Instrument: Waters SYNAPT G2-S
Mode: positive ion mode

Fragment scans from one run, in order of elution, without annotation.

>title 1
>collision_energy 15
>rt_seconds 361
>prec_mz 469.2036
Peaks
(109.100, 13%)
(165.091, 100%)
(171.085, 13%)
(193.020, 20%)
(259.138, 36%)
(275.129, 25%)
(277.145, 16%)
(293.175, 42%)
(295.187, 23%)
(377.276, 16%)

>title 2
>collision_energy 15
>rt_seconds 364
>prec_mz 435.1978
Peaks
(134.107, 54%)
(145.099, 67%)
(173.059, 69%)
(243.078, 49%)
(244.099, 60%)
(259.125, 100%)
(261.106, 69%)
(261.142, 87%)
(297.215, 67%)
(362.277, 56%)

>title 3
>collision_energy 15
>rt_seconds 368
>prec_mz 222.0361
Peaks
(103.053, 71%)
(117.055, 70%)
(146.069, 97%)
(147.080, 100%)
(150.056, 58%)
(152.064, 68%)
(169.099, 62%)
(179.084, 62%)
(193.102, 62%)
(197.085, 80%)

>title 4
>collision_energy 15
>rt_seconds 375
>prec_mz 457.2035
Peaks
(198.989, 3%)
(281.135, 4%)
(281.173, 100%)
(282.176, 12%)
(283.060, 3%)
(283.102, 6%)
(299.260, 4%)
(345.132, 4%)
(373.138, 4%)
(457.207, 11%)

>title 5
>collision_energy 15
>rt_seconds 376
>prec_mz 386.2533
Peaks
(107.075, 59%)
(144.104, 86%)
(147.080, 66%)
(185.096, 56%)
(215.154, 60%)
(260.133, 60%)
(267.130, 59%)
(269.189, 100%)
(286.054, 56%)
(386.249, 60%)

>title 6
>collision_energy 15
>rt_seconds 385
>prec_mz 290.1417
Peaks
(103.053, 5%)
(115.055, 100%)
(116.058, 8%)
(143.049, 35%)
(159.043, 5%)
(159.114, 4%)
(171.046, 15%)
(173.131, 4%)
(201.055, 70%)
(202.058, 7%)

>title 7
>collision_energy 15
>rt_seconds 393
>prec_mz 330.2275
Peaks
(107.084, 61%)
(135.120, 49%)
(163.120, 34%)
(167.041, 40%)
(197.132, 35%)
(200.202, 38%)
(267.207, 39%)
(313.150, 49%)
(315.185, 36%)
(330.224, 100%)

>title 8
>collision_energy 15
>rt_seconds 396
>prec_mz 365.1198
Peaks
(109.065, 90%)
(115.054, 66%)
(133.101, 61%)
(143.081, 78%)
(169.102, 66%)
(181.108, 74%)
(188.048, 59%)
(191.098, 89%)
(221.133, 77%)
(288.157, 100%)

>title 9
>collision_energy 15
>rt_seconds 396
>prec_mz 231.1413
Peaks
(115.968, 48%)
(117.072, 57%)
(128.065, 59%)
(130.077, 79%)
(146.069, 45%)
(149.911, 45%)
(154.079, 100%)
(187.109, 46%)
(207.092, 58%)
(225.024, 82%)

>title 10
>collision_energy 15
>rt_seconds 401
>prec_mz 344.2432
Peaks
(117.074, 37%)
(120.082, 36%)
(131.082, 30%)
(145.068, 45%)
(172.864, 34%)
(199.147, 40%)
(219.145, 44%)
(263.131, 57%)
(325.883, 34%)
(344.243, 100%)

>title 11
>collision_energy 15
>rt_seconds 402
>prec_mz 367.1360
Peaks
(119.085, 100%)
(119.089, 71%)
(125.100, 43%)
(134.102, 44%)
(163.008, 42%)
(163.078, 44%)
(185.093, 42%)
(189.090, 43%)
(235.796, 52%)
(307.095, 59%)

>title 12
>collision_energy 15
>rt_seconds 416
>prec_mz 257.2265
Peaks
(131.085, 62%)
(133.101, 59%)
(144.095, 49%)
(145.102, 62%)
(147.120, 56%)
(174.861, 74%)
(190.073, 51%)
(202.018, 51%)
(240.146, 50%)
(250.243, 100%)

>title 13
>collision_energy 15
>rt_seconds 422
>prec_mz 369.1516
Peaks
(105.072, 100%)
(109.062, 53%)
(110.096, 49%)
(124.090, 53%)
(133.101, 49%)
(134.095, 81%)
(161.058, 66%)
(171.073, 69%)
(288.848, 58%)
(350.095, 58%)

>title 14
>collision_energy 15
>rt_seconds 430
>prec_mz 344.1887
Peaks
(142.076, 75%)
(149.134, 71%)
(157.103, 98%)
(169.098, 75%)
(173.099, 79%)
(173.132, 89%)
(175.112, 75%)
(212.148, 73%)
(239.146, 75%)
(298.189, 100%)

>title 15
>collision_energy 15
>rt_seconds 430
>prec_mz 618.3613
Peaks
(156.050, 78%)
(200.958, 79%)
(244.084, 60%)
(320.113, 65%)
(343.158, 92%)
(416.088, 100%)
(421.002, 57%)
(445.325, 89%)
(467.119, 56%)
(523.842, 59%)

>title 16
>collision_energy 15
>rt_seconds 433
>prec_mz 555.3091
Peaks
(130.087, 46%)
(142.941, 74%)
(203.142, 27%)
(458.267, 26%)
(508.238, 100%)
(513.269, 29%)
(517.217, 56%)
(527.235, 28%)
(531.085, 28%)
(555.302, 31%)

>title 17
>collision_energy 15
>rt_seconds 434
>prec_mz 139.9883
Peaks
(115.046, 62%)
(115.087, 40%)
(116.059, 100%)
(129.064, 69%)

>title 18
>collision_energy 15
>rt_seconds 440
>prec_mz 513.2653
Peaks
(129.848, 4%)
(236.264, 4%)
(322.185, 4%)
(337.174, 5%)
(337.234, 100%)
(338.183, 3%)
(338.239, 19%)
(339.241, 4%)
(479.844, 4%)
(513.267, 15%)

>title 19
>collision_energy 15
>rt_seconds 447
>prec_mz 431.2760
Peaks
(187.153, 75%)
(188.070, 54%)
(207.074, 56%)
(239.727, 56%)
(249.120, 100%)
(263.897, 54%)
(291.364, 77%)
(302.215, 60%)
(336.934, 62%)
(431.279, 83%)

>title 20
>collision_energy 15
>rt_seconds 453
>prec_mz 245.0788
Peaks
(105.071, 38%)
(143.076, 60%)
(160.122, 90%)
(174.910, 38%)
(175.113, 52%)
(189.089, 52%)
(202.081, 100%)
(203.107, 45%)
(219.093, 58%)
(223.887, 50%)

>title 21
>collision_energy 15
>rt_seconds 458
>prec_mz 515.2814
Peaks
(120.084, 44%)
(137.132, 56%)
(162.997, 100%)
(246.944, 40%)
(335.083, 79%)
(339.246, 58%)
(452.902, 98%)
(459.159, 42%)
(471.013, 51%)
(497.281, 49%)

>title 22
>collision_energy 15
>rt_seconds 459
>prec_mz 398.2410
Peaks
(398.241, 100%)

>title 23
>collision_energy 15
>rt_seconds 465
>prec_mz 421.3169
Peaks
(131.088, 100%)
(159.117, 51%)
(177.007, 56%)
(181.910, 67%)
(242.881, 58%)
(310.843, 72%)
(326.025, 91%)
(376.258, 95%)
(383.215, 70%)
(391.154, 53%)

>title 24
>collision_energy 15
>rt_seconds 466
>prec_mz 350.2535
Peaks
(100.039, 97%)
(107.056, 64%)
(115.093, 100%)
(135.087, 60%)
(141.003, 91%)
(145.936, 64%)
(211.986, 70%)
(241.126, 64%)
(258.830, 60%)
(335.185, 85%)

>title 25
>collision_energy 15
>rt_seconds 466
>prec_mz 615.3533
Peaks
(245.045, 62%)
(341.779, 37%)
(346.797, 52%)
(415.775, 37%)
(439.264, 35%)
(441.239, 55%)
(442.163, 65%)
(479.121, 43%)
(502.893, 35%)
(593.661, 100%)

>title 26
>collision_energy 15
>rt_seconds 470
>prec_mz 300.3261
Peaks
(105.144, 48%)
(125.934, 40%)
(155.085, 52%)
(166.018, 60%)
(178.048, 55%)
(198.914, 38%)
(233.094, 100%)
(244.208, 92%)

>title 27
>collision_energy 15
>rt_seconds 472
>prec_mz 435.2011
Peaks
(121.063, 56%)
(181.013, 42%)
(199.023, 86%)
(254.103, 49%)
(259.166, 100%)
(281.082, 51%)
(320.972, 47%)
(377.227, 38%)
(398.249, 58%)
(424.345, 46%)

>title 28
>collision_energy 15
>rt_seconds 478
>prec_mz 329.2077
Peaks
(113.041, 50%)
(116.016, 42%)
(139.131, 40%)
(147.062, 64%)
(158.872, 44%)
(202.890, 40%)
(248.203, 100%)
(284.876, 36%)
(288.269, 52%)
(317.097, 92%)

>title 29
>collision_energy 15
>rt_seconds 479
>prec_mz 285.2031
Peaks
(156.044, 26%)
(159.815, 21%)
(166.061, 21%)
(206.875, 21%)
(251.024, 23%)
(254.272, 21%)
(268.258, 31%)
(273.334, 22%)
(278.337, 24%)
(285.204, 100%)

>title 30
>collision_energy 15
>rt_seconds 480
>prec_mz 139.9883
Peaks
(100.985, 41%)
(128.016, 100%)
(131.242, 32%)
(133.209, 34%)

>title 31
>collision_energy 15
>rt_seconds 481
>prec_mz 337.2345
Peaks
(132.904, 10%)
(155.142, 15%)
(155.147, 23%)
(197.871, 31%)
(201.141, 14%)
(201.165, 17%)
(209.150, 16%)
(271.136, 18%)
(272.733, 17%)
(337.231, 100%)

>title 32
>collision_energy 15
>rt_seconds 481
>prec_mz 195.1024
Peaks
(104.036, 69%)
(138.066, 36%)
(153.067, 36%)
(161.156, 67%)
(167.045, 64%)
(170.096, 100%)
(189.083, 71%)

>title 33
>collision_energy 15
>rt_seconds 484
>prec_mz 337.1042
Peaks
(109.931, 13%)
(121.094, 15%)
(125.832, 13%)
(188.909, 18%)
(235.976, 12%)
(262.301, 24%)
(295.132, 14%)
(309.992, 13%)
(321.679, 14%)
(337.107, 100%)

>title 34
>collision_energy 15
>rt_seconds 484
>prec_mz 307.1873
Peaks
(145.104, 37%)
(156.889, 55%)
(164.930, 44%)
(209.872, 100%)
(211.178, 47%)
(227.875, 44%)
(256.217, 42%)
(257.087, 73%)
(264.305, 42%)
(304.915, 66%)

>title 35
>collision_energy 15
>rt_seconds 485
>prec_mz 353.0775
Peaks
(107.084, 69%)
(114.978, 62%)
(119.087, 93%)
(135.931, 79%)
(147.119, 69%)
(149.134, 69%)
(226.873, 100%)
(242.884, 62%)
(275.202, 69%)
(282.098, 93%)

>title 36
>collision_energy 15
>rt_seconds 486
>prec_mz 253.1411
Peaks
(115.965, 76%)
(128.064, 76%)
(135.058, 51%)
(137.885, 54%)
(141.070, 59%)
(175.132, 51%)
(178.130, 73%)
(196.089, 100%)
(198.996, 41%)
(209.775, 51%)

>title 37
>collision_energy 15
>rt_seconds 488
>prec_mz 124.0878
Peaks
(114.327, 100%)

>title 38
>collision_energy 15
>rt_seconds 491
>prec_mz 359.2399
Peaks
(110.870, 1%)
(179.030, 1%)
(212.932, 1%)
(213.221, 1%)
(232.144, 1%)
(287.305, 2%)
(338.220, 1%)
(340.945, 1%)
(349.679, 1%)
(359.240, 100%)

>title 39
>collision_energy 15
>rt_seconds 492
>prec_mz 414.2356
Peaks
(241.161, 37%)
(279.209, 30%)
(324.330, 37%)
(326.194, 27%)
(339.157, 36%)
(341.787, 43%)
(360.423, 29%)
(396.221, 27%)
(397.315, 27%)
(414.234, 100%)

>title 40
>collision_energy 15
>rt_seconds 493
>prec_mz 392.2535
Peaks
(107.051, 60%)
(129.071, 48%)
(150.029, 55%)
(170.036, 40%)
(207.851, 52%)
(214.987, 85%)
(215.090, 62%)
(297.257, 38%)
(308.982, 38%)
(376.270, 100%)

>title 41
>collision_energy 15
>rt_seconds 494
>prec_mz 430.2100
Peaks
(117.010, 83%)
(118.066, 58%)
(132.989, 83%)
(195.953, 50%)
(224.152, 100%)
(311.161, 44%)
(317.246, 64%)
(355.271, 64%)

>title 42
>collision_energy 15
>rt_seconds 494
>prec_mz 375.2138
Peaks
(121.148, 54%)
(131.086, 43%)
(150.089, 49%)
(160.081, 73%)
(161.116, 46%)
(183.120, 76%)
(271.045, 78%)
(275.171, 95%)
(296.128, 100%)
(314.208, 51%)

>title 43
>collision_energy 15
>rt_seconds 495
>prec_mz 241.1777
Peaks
(113.872, 82%)
(117.981, 79%)
(128.040, 82%)
(149.906, 64%)
(162.159, 74%)
(169.106, 92%)
(171.206, 100%)
(178.037, 97%)
(183.088, 74%)
(191.931, 67%)

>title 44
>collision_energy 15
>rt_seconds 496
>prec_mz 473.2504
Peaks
(147.119, 52%)
(175.107, 41%)
(181.016, 77%)
(201.162, 79%)
(252.784, 51%)
(325.183, 35%)
(353.393, 51%)
(413.464, 35%)
(451.015, 67%)
(473.248, 100%)

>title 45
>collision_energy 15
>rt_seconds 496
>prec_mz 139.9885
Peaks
(139.824, 100%)

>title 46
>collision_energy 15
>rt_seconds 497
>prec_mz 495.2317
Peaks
(133.012, 12%)
(184.077, 15%)
(186.905, 10%)
(240.099, 13%)
(331.085, 14%)
(337.028, 13%)
(354.277, 19%)
(454.208, 12%)
(455.131, 14%)
(495.235, 100%)

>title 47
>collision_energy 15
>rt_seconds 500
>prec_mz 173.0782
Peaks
(135.090, 100%)
(142.067, 75%)
(145.086, 75%)

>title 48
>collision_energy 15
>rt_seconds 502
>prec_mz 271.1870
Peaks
(117.070, 100%)
(127.058, 84%)
(129.850, 59%)
(140.018, 56%)
(145.086, 74%)
(173.104, 72%)
(209.083, 50%)
(227.127, 69%)

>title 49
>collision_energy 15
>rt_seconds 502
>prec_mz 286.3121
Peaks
(127.056, 23%)
(145.007, 65%)
(157.890, 23%)
(171.114, 24%)
(172.013, 45%)
(172.100, 29%)
(175.096, 41%)
(226.215, 83%)
(244.833, 100%)
(247.030, 32%)

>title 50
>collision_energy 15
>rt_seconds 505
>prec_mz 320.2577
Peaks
(109.080, 100%)
(171.860, 53%)
(194.803, 50%)
(240.139, 58%)
(245.905, 61%)
(255.821, 42%)
(264.233, 75%)
(275.112, 78%)
(281.040, 89%)
(304.099, 67%)

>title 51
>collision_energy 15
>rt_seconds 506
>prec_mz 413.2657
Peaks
(105.073, 51%)
(110.035, 100%)
(125.983, 51%)
(297.277, 92%)
(301.137, 45%)
(302.253, 45%)
(309.129, 51%)
(353.766, 68%)
(395.258, 51%)
(413.269, 87%)

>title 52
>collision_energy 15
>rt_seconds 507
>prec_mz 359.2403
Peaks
(119.086, 16%)
(164.930, 13%)
(222.830, 13%)
(254.183, 15%)
(298.310, 15%)
(311.066, 15%)
(319.004, 15%)
(324.361, 15%)
(344.114, 14%)
(359.241, 100%)

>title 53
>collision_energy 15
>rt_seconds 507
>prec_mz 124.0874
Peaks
(124.084, 100%)

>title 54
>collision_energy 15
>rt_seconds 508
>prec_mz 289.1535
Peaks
(123.083, 48%)
(145.065, 80%)
(147.008, 59%)
(147.083, 43%)
(206.979, 55%)
(249.044, 50%)
(250.076, 73%)
(251.045, 70%)
(276.758, 50%)
(277.048, 100%)

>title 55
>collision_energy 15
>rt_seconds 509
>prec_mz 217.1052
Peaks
(137.924, 35%)
(143.007, 52%)
(149.070, 56%)
(159.065, 40%)
(191.084, 100%)
(203.142, 88%)

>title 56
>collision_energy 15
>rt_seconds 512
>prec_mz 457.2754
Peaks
(148.990, 1%)
(253.092, 1%)
(335.358, 2%)
(365.326, 1%)
(384.940, 1%)
(397.396, 2%)
(403.270, 2%)
(427.673, 1%)
(442.987, 1%)
(457.276, 100%)

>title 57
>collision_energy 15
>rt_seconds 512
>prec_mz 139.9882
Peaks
(100.957, 48%)
(124.082, 100%)
(136.052, 58%)
(136.877, 52%)

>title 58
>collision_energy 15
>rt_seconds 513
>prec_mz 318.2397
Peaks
(123.079, 87%)
(154.968, 73%)
(202.082, 100%)
(205.124, 76%)
(214.881, 68%)
(219.112, 84%)
(235.104, 50%)
(240.858, 63%)
(274.067, 68%)
(318.244, 76%)

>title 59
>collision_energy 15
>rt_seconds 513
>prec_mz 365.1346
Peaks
(131.048, 50%)
(137.983, 55%)
(138.026, 56%)
(163.056, 80%)
(204.055, 81%)
(224.006, 94%)
(241.763, 44%)
(299.112, 56%)
(300.878, 89%)
(365.131, 100%)

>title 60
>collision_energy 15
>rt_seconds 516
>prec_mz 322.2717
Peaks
(151.010, 85%)
(153.887, 79%)
(157.196, 76%)
(167.910, 65%)
(175.926, 59%)
(186.221, 100%)
(203.928, 56%)
(204.056, 82%)
(241.782, 76%)
(273.130, 88%)
